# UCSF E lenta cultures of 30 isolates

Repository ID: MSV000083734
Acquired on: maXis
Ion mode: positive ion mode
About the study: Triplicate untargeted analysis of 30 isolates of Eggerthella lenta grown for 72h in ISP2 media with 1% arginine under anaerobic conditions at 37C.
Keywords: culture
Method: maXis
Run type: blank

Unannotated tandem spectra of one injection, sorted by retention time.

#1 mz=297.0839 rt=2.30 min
mass = 84.082,95.088,97.106,109.105,130.162,131.070,135.080,137.066,139.110,140.919,141.087,153.091,160.077,162.941,165.051,173.012,177.981,187.125,201.044,207.031,210.976,214.920,215.032,223.033,227.029,237.068,237.113,237.150,238.114,265.025,266.996,281.055,281.115,282.056,283.033,295.150
Rel. Int. = 36.5,24.3,26.3,26.3,23.0,30.4,20.9,25.7,21.6,23.6,20.9,20.9,23.6,32.4,27.0,25.0,21.6,22.3,23.0,31.1,21.6,26.3,33.8,22.3,29.1,33.1,56.1,22.3,22.3,77.1,100.0,68.9,25.7,20.9,47.3,88.5

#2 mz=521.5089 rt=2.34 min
mass = 84.082,86.094,111.978,128.939,150.991,194.913,196.965,212.917,215.848,226.044,228.914,243.056,257.955,259.062,270.003,286.039,300.113,309.171,342.941,360.934,387.017,389.116,395.487,408.982,417.194,433.506,442.484,442.983,451.486,453.958,480.483,498.492,507.504,507.777,508.020,509.500
Rel. Int. = 15.6,14.8,12.7,16.8,12.3,15.6,14.3,15.2,25.8,12.7,35.6,18.4,13.1,15.2,13.5,14.3,13.1,19.3,12.3,13.5,14.8,14.3,27.1,16.0,17.2,18.4,31.2,18.4,34.8,14.8,14.3,100.0,45.1,14.3,21.7,14.8

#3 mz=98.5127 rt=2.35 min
mass = 78.000,83.087,87.006,95.032
Rel. Int. = 33.6,32.7,100.0,42.7

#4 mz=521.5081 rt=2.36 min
mass = 87.054,139.005,155.010,211.063,229.920,234.939,236.037,265.938,286.797,307.976,323.188,326.961,349.075,366.955,371.049,371.450,386.467,395.488,421.938,424.464,429.823,433.959,442.488,451.483,451.983,452.499,452.999,454.091,454.942,459.189,480.489,480.832,498.490,503.037,507.495,517.255
Rel. Int. = 10.5,10.2,9.6,9.6,9.6,10.2,10.8,9.9,19.9,10.8,9.6,11.4,10.2,12.0,11.1,12.3,12.6,18.4,9.6,13.5,10.5,10.2,62.8,26.9,12.6,11.1,12.0,11.7,10.8,9.9,14.3,11.7,100.0,10.8,21.9,9.9

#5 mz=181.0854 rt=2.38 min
mass = 85.947,93.073,95.088,98.002,98.987,100.111,107.086,109.031,110.974,111.094,113.095,113.964,114.958,122.007,123.044,123.086,129.049,129.994,137.031,137.096,137.136,138.093,139.088,139.118,141.958,148.980,153.059,153.137,156.132,158.972,159.967,162.099,163.089,167.027,167.995,181.087
Rel. Int. = 7.8,7.8,7.6,6.9,9.7,7.1,7.4,7.8,8.0,10.1,8.0,14.5,7.8,7.4,79.3,10.8,8.7,7.4,7.8,7.8,8.0,13.6,8.5,9.0,33.6,6.2,7.8,37.7,9.2,8.7,9.0,6.2,7.8,9.4,6.9,100.0

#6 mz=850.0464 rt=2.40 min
mass = 154.997,166.957,189.941,225.931,227.927,236.958,245.934,300.031,371.960,379.919,509.929,511.978,580.459,625.198,630.331,655.989,675.998,695.987,722.442,808.007,808.996,850.048
Rel. Int. = 5.3,12.1,4.1,6.5,7.0,10.8,8.2,4.3,4.3,5.4,7.3,4.6,5.4,4.2,5.1,7.8,5.1,5.1,4.3,100.0,19.0,10.7

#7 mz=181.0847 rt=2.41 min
mass = 95.970,97.969,109.100,111.091,113.963,121.103,122.097,123.019,123.044,123.082,124.036,128.935,131.971,134.947,139.004,139.078,139.963,141.962,150.080,153.020,153.141,154.140,155.153,156.140,158.025,159.972,160.077,160.187,165.119,167.034,167.072,167.106,169.093,175.078,176.980,181.088
Rel. Int. = 2.3,29.4,4.2,7.8,2.3,5.7,6.3,8.5,50.3,9.9,8.7,3.6,4.4,3.8,4.2,8.0,9.9,27.3,5.1,8.0,17.8,6.1,4.2,5.3,7.0,23.7,7.0,7.6,7.4,7.0,6.3,5.7,10.6,9.3,3.4,100.0

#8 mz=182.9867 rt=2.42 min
mass = 83.049,86.100,95.027,96.090,97.972,97.993,103.951,112.947,113.966,114.957,123.081,131.973,134.013,137.096,141.027,141.960,142.051,143.962,151.002,151.997,153.025,155.971,156.137,159.969,166.003,167.035,168.968,181.084
Rel. Int. = 11.5,16.5,13.6,11.5,13.3,16.5,9.7,9.0,20.4,25.1,35.5,35.5,8.6,15.8,5.0,100.0,12.9,13.6,12.2,9.7,5.4,9.0,14.0,77.1,17.9,11.8,8.6,14.3

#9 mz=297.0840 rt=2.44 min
mass = 84.082,84.960,86.094,103.050,110.076,119.084,125.057,127.109,137.090,139.110,139.149,155.114,170.927,173.986,174.046,176.984,179.070,182.074,195.070,207.032,211.155,215.113,217.162,223.035,238.116,248.988,265.029,266.999,270.101,277.016,279.139,280.233,281.054,283.037,284.032,295.153
Rel. Int. = 32.4,35.2,33.3,29.6,62.9,38.0,31.5,32.4,41.7,33.3,46.3,34.3,30.6,39.8,29.6,33.3,31.5,29.6,33.3,31.5,56.5,32.4,33.3,35.2,38.0,36.1,74.1,44.4,70.4,33.3,29.6,32.4,58.3,55.6,36.1,100.0

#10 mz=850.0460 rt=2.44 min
mass = 80.951,84.048,123.996,164.957,173.997,212.919,227.926,236.959,282.921,294.969,317.933,319.941,320.924,324.962,359.945,360.929,361.875,387.125,410.225,430.014,430.434,451.957,471.958,477.207,487.514,487.975,488.856,612.388,667.825,675.972,693.990,695.997,808.000,808.942,809.007,843.815
Rel. Int. = 4.2,5.7,5.6,4.2,6.9,6.2,17.5,6.6,4.3,5.1,6.6,5.2,4.6,4.3,5.3,4.7,7.6,5.1,4.8,5.9,5.8,5.8,5.6,4.2,4.3,4.2,4.8,5.2,5.3,15.7,6.2,5.3,100.0,5.8,12.3,4.6

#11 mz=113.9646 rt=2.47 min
mass = 90.949,99.021,113.965
Rel. Int. = 16.0,19.1,100.0

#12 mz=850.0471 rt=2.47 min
mass = 141.027,148.965,167.939,175.990,207.122,212.916,223.010,227.925,229.923,236.966,245.935,252.126,264.936,271.994,281.932,289.944,299.928,310.914,319.931,338.932,385.963,411.936,460.903,543.969,548.960,561.023,563.972,583.973,675.972,682.918,696.231,802.968,807.507,808.000,809.005,850.050
Rel. Int. = 4.6,4.8,5.8,4.1,4.5,4.9,4.4,11.1,5.7,9.7,12.0,4.5,4.9,5.0,4.4,7.9,4.9,4.1,6.2,6.7,5.5,9.4,4.9,12.1,4.9,5.7,8.3,6.2,7.4,7.2,4.4,4.4,4.3,100.0,16.0,20.5

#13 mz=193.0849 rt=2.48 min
mass = 89.062,90.946,98.059,98.094,105.936,107.051,117.094,122.071,123.043,131.069,135.047,137.059,138.036,150.079,150.936,151.947,152.895,158.998,159.082,169.051,175.045,193.085
Rel. Int. = 12.0,16.5,16.5,18.5,14.0,20.0,18.0,15.5,13.0,20.0,26.5,13.0,15.0,13.0,10.0,12.5,15.5,16.0,25.0,8.0,9.0,100.0

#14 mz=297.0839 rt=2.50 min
mass = 84.959,111.045,120.079,123.040,127.007,136.994,154.049,157.017,158.100,158.928,159.120,169.957,170.060,180.038,188.071,191.004,193.161,194.995,201.042,205.019,209.017,221.963,228.045,232.243,248.990,249.982,250.984,256.957,257.066,267.017,281.054,281.164,282.057,283.030,283.849,295.144
Rel. Int. = 34.0,30.1,34.0,42.7,28.1,39.8,31.1,39.8,43.7,60.2,37.9,42.7,36.9,33.0,39.8,32.0,29.1,34.0,28.1,28.1,60.2,30.1,46.6,35.0,75.7,40.8,38.8,30.1,29.1,71.8,100.0,31.1,32.0,54.3,42.7,89.3

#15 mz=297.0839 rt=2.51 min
mass = 84.960,85.028,97.059,118.059,123.083,127.147,129.109,137.110,139.007,139.097,146.903,158.928,164.987,177.122,180.974,181.945,186.968,188.984,189.997,194.978,205.017,207.037,209.012,211.070,212.023,212.952,226.041,227.034,237.111,259.101,267.007,267.084,268.947,269.991,273.073,295.188
Rel. Int. = 98.9,30.1,29.0,28.0,57.0,44.1,53.8,49.5,43.0,30.1,36.5,39.8,38.7,28.0,40.9,35.5,31.2,29.0,32.3,46.2,54.8,66.7,32.3,35.5,31.2,40.9,39.8,54.8,100.0,39.8,38.7,47.3,34.4,38.7,32.3,33.3

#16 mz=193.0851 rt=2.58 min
mass = 84.961,98.062,105.950,106.035,113.963,118.078,121.102,123.038,130.891,132.047,133.067,134.995,135.044,137.062,145.105,147.114,149.107,157.084,160.093,165.042,165.078,171.066,171.943,175.041,189.181,193.088
Rel. Int. = 19.0,11.2,8.4,16.8,15.6,12.9,17.9,20.1,15.6,9.5,10.6,19.0,23.5,21.8,12.9,15.6,16.2,21.8,31.8,18.4,23.5,17.3,18.4,16.2,27.9,100.0

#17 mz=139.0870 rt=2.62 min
mass = 80.050,97.065,107.029,108.031,108.069,109.013,113.056,114.090,116.003,119.955,120.046,121.028,121.079,124.063,139.085
Rel. Int. = 6.6,9.3,9.3,10.8,4.4,4.7,6.1,6.6,8.1,6.6,6.9,6.9,21.3,12.3,100.0

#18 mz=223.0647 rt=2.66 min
mass = 95.087,101.950,106.029,114.950,117.067,121.064,122.060,126.986,136.933,137.059,140.923,147.044,153.053,154.989,155.069,158.991,160.960,160.979,162.964,163.074,165.094,177.053,178.807,191.004,191.999,194.996,205.088,207.032,207.137,208.034,209.012,209.041,210.030,210.233,212.097,223.064
Rel. Int. = 15.4,10.5,13.6,10.5,11.8,11.0,11.8,11.8,9.6,20.6,10.5,11.4,17.1,16.2,18.0,10.1,28.1,16.2,17.1,16.2,8.8,15.8,13.2,19.3,9.6,15.8,17.5,100.0,11.8,18.0,89.0,7.9,14.5,11.4,15.4,74.1

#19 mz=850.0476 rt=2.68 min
mass = 84.084,129.108,145.031,150.083,193.081,215.978,224.103,228.906,234.973,235.106,236.962,299.930,325.657,339.937,345.108,377.987,399.202,424.217,431.967,493.096,509.150,564.977,569.029,586.169,612.138,675.969,693.080,785.323,791.009,805.204,808.000,809.009,839.346,846.655,847.454,850.040
Rel. Int. = 9.4,6.0,7.1,5.9,8.2,5.9,6.2,8.0,5.9,8.0,5.5,8.3,7.1,6.3,8.0,7.6,7.7,5.7,6.0,6.5,5.7,5.7,5.7,6.3,6.5,12.9,6.6,6.3,8.2,6.9,100.0,15.1,6.5,6.5,5.7,10.8

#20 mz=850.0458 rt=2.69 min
mass = 110.072,128.058,136.079,167.940,185.015,197.109,212.910,226.154,227.067,227.926,228.913,245.935,246.915,247.932,248.917,251.940,256.976,299.926,308.902,318.925,353.993,415.654,428.869,448.862,491.004,493.758,543.966,613.906,650.170,653.389,675.966,791.514,796.881,808.000,809.002,850.055
Rel. Int. = 13.0,7.5,8.7,11.2,8.0,6.8,6.6,7.2,7.7,15.7,9.5,20.8,9.7,8.3,8.0,8.7,12.6,8.9,6.6,7.5,6.8,7.3,8.2,7.0,7.3,8.7,13.1,6.6,7.2,7.3,15.2,7.2,8.3,100.0,21.5,9.4

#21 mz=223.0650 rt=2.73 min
mass = 92.059,113.964,118.920,123.079,125.028,125.055,130.962,134.951,135.009,137.097,163.115,164.064,164.986,175.031,176.076,178.963,180.072,181.975,182.989,191.002,191.044,192.002,194.998,196.980,198.991,202.080,205.130,206.948,207.036,207.189,208.039,209.011,210.016,212.953,217.004,223.067
Rel. Int. = 7.6,10.9,9.9,8.3,9.9,8.6,7.9,7.6,8.3,8.6,14.9,8.3,10.9,8.3,9.6,6.3,10.6,9.3,13.6,38.4,8.9,6.6,7.9,7.0,10.3,7.0,18.2,13.2,59.6,7.0,11.3,38.4,40.7,15.2,6.6,100.0

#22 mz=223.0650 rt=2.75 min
mass = 91.052,113.061,114.962,116.973,118.041,119.057,122.975,133.015,135.075,137.020,137.964,138.992,139.007,141.955,151.025,157.024,157.974,159.007,159.974,165.098,165.160,172.952,176.060,176.986,177.089,180.982,181.080,183.100,184.921,189.042,191.007,201.041,203.891,207.036,209.013,223.065
Rel. Int. = 35.3,20.1,9.3,25.0,17.7,10.8,15.2,15.2,13.7,18.1,9.3,22.1,17.7,10.8,15.2,12.3,12.7,16.7,14.7,11.3,9.8,12.7,15.7,14.2,11.3,12.7,14.2,13.2,12.3,16.2,39.2,16.7,9.3,58.3,55.4,100.0

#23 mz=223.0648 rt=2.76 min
mass = 89.942,107.049,107.085,113.969,122.106,127.039,128.109,137.059,149.061,153.053,155.042,160.988,175.032,176.986,181.012,182.959,182.982,184.044,188.974,191.002,192.001,192.092,198.957,200.022,200.975,207.033,207.140,207.168,208.032,209.013,209.035,215.057,223.065
Rel. Int. = 9.8,8.5,13.4,14.7,13.0,10.7,12.7,17.6,11.1,12.7,7.8,8.8,11.1,10.4,7.8,16.3,7.5,12.1,9.1,53.1,11.4,17.6,8.8,5.5,13.0,53.4,10.7,9.1,6.8,19.9,8.8,7.5,100.0

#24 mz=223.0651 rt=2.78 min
mass = 95.089,111.002,123.081,125.040,132.956,134.938,141.962,146.974,147.066,150.047,150.066,162.970,164.965,172.013,175.069,176.977,178.960,189.130,191.004,192.002,193.005,196.981,207.030,208.041,209.012,209.946
Rel. Int. = 14.7,14.7,37.1,4.9,10.6,13.9,20.8,16.3,11.4,13.5,16.3,9.4,9.8,10.2,15.1,11.8,9.0,9.8,100.0,28.6,13.5,15.9,65.7,9.0,40.0,7.8

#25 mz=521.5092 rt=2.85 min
mass = 86.095,111.977,133.031,136.076,139.005,160.992,161.023,174.881,190.122,193.123,197.084,213.124,221.784,223.155,235.051,239.122,244.016,245.137,269.131,271.115,310.185,337.173,344.193,368.023,378.976,399.936,405.131,411.944,423.340,442.484,443.007,451.494,498.495,507.500,508.001,508.501
Rel. Int. = 12.7,15.0,16.9,13.5,19.6,13.8,15.4,14.6,15.0,18.1,13.1,13.1,13.8,14.6,13.5,18.1,13.1,14.6,16.5,16.5,13.8,12.7,13.1,18.1,15.0,12.7,13.5,14.6,16.9,59.2,13.1,76.2,100.0,30.8,32.3,17.3

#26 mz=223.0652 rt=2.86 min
mass = 97.968,100.990,113.003,118.076,119.051,123.046,128.985,135.050,138.989,141.093,141.958,143.122,147.083,149.025,161.094,162.971,163.037,165.052,165.094,170.961,178.124,178.965,180.987,181.091,181.126,184.167,189.993,190.025,191.006,199.058,201.101,207.030,209.012,214.037,218.779,223.069
Rel. Int. = 13.0,14.3,17.4,13.0,17.4,20.4,13.5,20.0,12.2,13.9,16.1,27.0,13.0,14.3,12.6,15.2,11.7,23.9,40.4,16.5,13.0,12.6,14.3,13.9,15.6,13.9,12.6,17.0,15.2,17.4,17.0,41.7,41.3,16.5,11.3,100.0

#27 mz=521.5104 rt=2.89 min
mass = 80.949,84.082,110.073,128.982,130.093,136.958,150.046,157.022,157.053,161.063,198.050,206.034,208.889,209.051,240.133,245.945,295.120,311.977,326.069,338.073,342.901,371.928,392.137,392.907,393.148,396.473,403.196,412.998,442.478,454.798,498.490,499.245,507.504,507.989,508.500,513.258
Rel. Int. = 13.6,12.9,13.6,12.2,10.9,13.6,13.6,12.2,11.9,13.2,12.6,17.6,11.3,12.6,12.9,11.9,12.9,11.9,19.5,10.9,10.9,11.6,14.2,11.9,17.9,11.6,12.6,11.3,18.2,13.6,100.0,12.6,27.5,11.3,13.2,11.9

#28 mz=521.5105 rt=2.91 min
mass = 84.046,115.961,124.991,129.103,133.086,139.071,148.048,177.906,209.009,225.043,237.092,237.953,248.926,269.105,282.077,287.186,296.156,296.921,311.139,343.128,347.159,357.097,395.483,395.914,409.017,442.480,445.076,451.488,482.975,489.491,498.497,498.864,498.990,500.498,507.500,507.993
Rel. Int. = 14.5,16.3,21.7,17.2,14.9,19.0,16.7,18.6,19.9,17.7,15.4,23.1,18.1,15.8,21.7,15.8,14.5,14.5,20.4,15.8,14.9,16.7,100.0,14.9,17.2,68.8,24.0,48.0,18.1,21.7,52.9,18.1,45.7,14.9,67.0,27.1

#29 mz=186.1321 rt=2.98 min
mass = 75.027,79.022,80.016,81.068,83.088,98.984,99.063,100.933,101.108,107.059,109.069,111.043,118.073,121.068,121.104,123.121,126.974,127.073,127.097,132.046,141.042,143.962,143.999,145.109,146.107,157.130,163.116,164.059,165.112,168.061,169.114,170.062,175.998,180.013,181.128,186.129
Rel. Int. = 6.2,4.7,5.4,4.1,9.0,8.4,9.4,4.8,6.1,5.1,9.5,7.3,5.0,4.0,6.1,7.3,5.1,7.7,20.2,5.7,5.1,9.7,4.7,30.4,5.0,4.6,100.0,5.8,5.4,4.4,6.4,7.2,6.4,6.4,11.5,8.6

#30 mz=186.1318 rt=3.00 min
mass = 75.027,75.946,84.960,85.063,89.043,93.039,95.085,103.056,108.016,109.067,117.001,118.873,122.067,123.047,123.120,127.077,127.092,129.087,139.016,142.118,144.997,145.105,154.022,157.135,159.068,163.118,164.119,165.114,167.105,169.086,170.053,173.072,174.046,181.128,182.132,183.050
Rel. Int. = 24.4,9.8,17.3,8.0,10.3,13.1,8.5,11.3,11.6,7.5,8.5,12.6,9.3,9.3,16.1,13.8,16.3,8.0,9.3,12.1,10.3,61.0,8.5,7.5,9.0,100.0,22.4,10.3,10.3,21.9,8.0,8.0,12.3,12.8,7.5,8.8

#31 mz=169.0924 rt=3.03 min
mass = 81.074,82.072,83.083,84.958,99.063,103.973,108.994,109.066,110.075,111.049,116.060,121.073,122.060,123.080,124.118,125.988,127.867,137.097,140.064,145.035,151.086,151.117
Rel. Int. = 51.8,48.2,53.0,50.6,41.0,35.0,28.9,100.0,51.8,50.6,27.7,51.8,45.8,61.5,48.2,27.7,45.8,35.0,51.8,45.8,18.1,48.2

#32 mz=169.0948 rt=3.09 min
mass = 84.960,95.086,109.068,110.060,110.974,111.080,113.058,113.095,115.010,124.022,130.007,133.082,137.955,139.006,145.009,145.049,146.064,149.022,167.006,167.043
Rel. Int. = 36.5,75.0,78.9,63.5,42.3,57.7,50.0,71.2,73.1,78.9,63.5,100.0,63.5,61.5,48.1,21.2,96.2,92.3,46.2,59.6

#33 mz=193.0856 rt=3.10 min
mass = 84.083,87.046,89.060,101.053,123.094,131.046,133.962,135.046,136.049,137.060,139.048,145.086,147.088,149.017,151.109,152.949,162.058,171.033,183.045,183.090
Rel. Int. = 24.6,29.2,23.8,15.4,23.8,23.8,24.6,100.0,30.0,47.7,17.7,8.5,29.2,22.3,12.3,26.9,35.4,33.8,28.5,24.6

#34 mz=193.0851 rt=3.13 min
mass = 95.049,100.092,104.033,119.092,123.043,125.036,128.024,129.057,129.952,131.069,131.091,135.047,135.087,137.059,139.006,149.026,150.939,151.112,154.018,160.015,166.952,167.946,175.129,193.082
Rel. Int. = 25.1,6.8,20.9,14.7,42.3,27.6,20.9,27.6,17.8,18.4,13.5,17.8,25.1,23.3,19.0,11.0,35.0,20.9,20.9,25.1,16.6,28.8,9.8,100.0

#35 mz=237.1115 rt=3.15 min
mass = 119.085,125.096,135.118,137.098,139.111,141.069,143.024,144.048,146.070,149.008,155.923,163.070,177.047,194.072,195.111,201.062,207.030,214.005,215.091,218.078,219.099,221.888,235.136,237.111
Rel. Int. = 15.4,13.7,7.9,11.5,22.0,15.9,14.1,14.5,11.5,16.7,7.5,9.7,12.8,20.3,21.6,11.5,14.5,5.7,8.4,9.7,11.5,10.1,12.3,100.0

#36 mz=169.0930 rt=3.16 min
mass = 82.075,95.047,98.062,109.065,111.044,116.965,117.023,123.006,123.080,124.084,127.078,132.966,134.079,134.868,142.026,142.101,145.055,146.051,150.040,151.058,151.077,153.093,153.133,154.068,159.068,161.008,169.095
Rel. Int. = 10.6,10.0,9.6,29.9,12.0,4.3,11.3,12.0,10.6,8.3,11.0,11.0,9.0,3.7,13.6,15.6,13.6,12.6,10.6,7.6,11.0,5.3,9.6,14.0,11.3,11.6,100.0

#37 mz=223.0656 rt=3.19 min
mass = 87.045,109.061,110.072,118.042,125.106,139.065,141.043,144.979,148.038,149.096,149.951,151.018,151.073,153.024,156.983,158.049,159.991,163.074,163.973,164.103,165.020,167.013,168.996,171.036,174.993,186.023,191.000,192.006,199.047,204.921,205.165,207.034,208.034,209.014,212.216,220.005
Rel. Int. = 19.9,31.8,19.9,19.2,37.1,24.5,21.9,23.2,27.2,21.9,29.8,17.2,31.1,22.5,19.9,27.2,35.8,24.5,26.5,18.5,26.5,25.2,17.9,22.5,18.5,27.2,90.8,43.7,39.1,23.8,25.8,100.0,55.6,26.5,32.5,19.9

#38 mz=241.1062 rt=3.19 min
mass = 83.087,97.065,100.079,101.060,113.059,120.997,121.101,123.075,124.074,138.102,139.012,149.095,163.124,170.976,180.009,183.071,184.105,191.106,194.100,196.032,197.017,209.037,222.081,223.153,226.046,241.107
Rel. Int. = 13.5,7.9,12.6,9.9,7.0,9.1,7.6,7.3,5.3,8.5,10.5,5.0,8.8,10.2,10.5,13.7,6.1,9.9,7.0,9.1,9.1,10.8,9.4,9.1,5.3,100.0

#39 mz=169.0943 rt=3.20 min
mass = 84.961,88.951,106.067,109.064,111.086,118.942,123.082,123.879,124.086,126.031,127.082,139.008,145.050,149.013,150.088
Rel. Int. = 44.4,37.8,36.7,100.0,46.7,26.7,35.5,14.4,24.4,36.7,35.5,17.8,43.3,38.9,38.9

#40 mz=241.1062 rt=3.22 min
mass = 95.048,95.085,97.064,98.983,100.077,109.068,113.964,119.016,119.045,123.081,125.043,144.040,150.974,155.081,162.071,168.061,175.025,175.070,179.107,182.111,188.151,191.007,195.100,201.097,202.042,209.010,216.917,222.002,222.119,223.137,225.074,226.088,226.178,226.210,235.128,241.105
Rel. Int. = 4.7,4.9,4.0,5.2,5.1,4.4,5.3,3.9,4.0,6.5,6.0,4.7,4.2,4.5,4.8,4.5,4.7,6.0,4.9,3.8,4.2,4.5,4.5,4.3,3.8,3.9,4.3,4.0,5.6,6.7,4.2,4.4,6.1,4.7,5.6,100.0
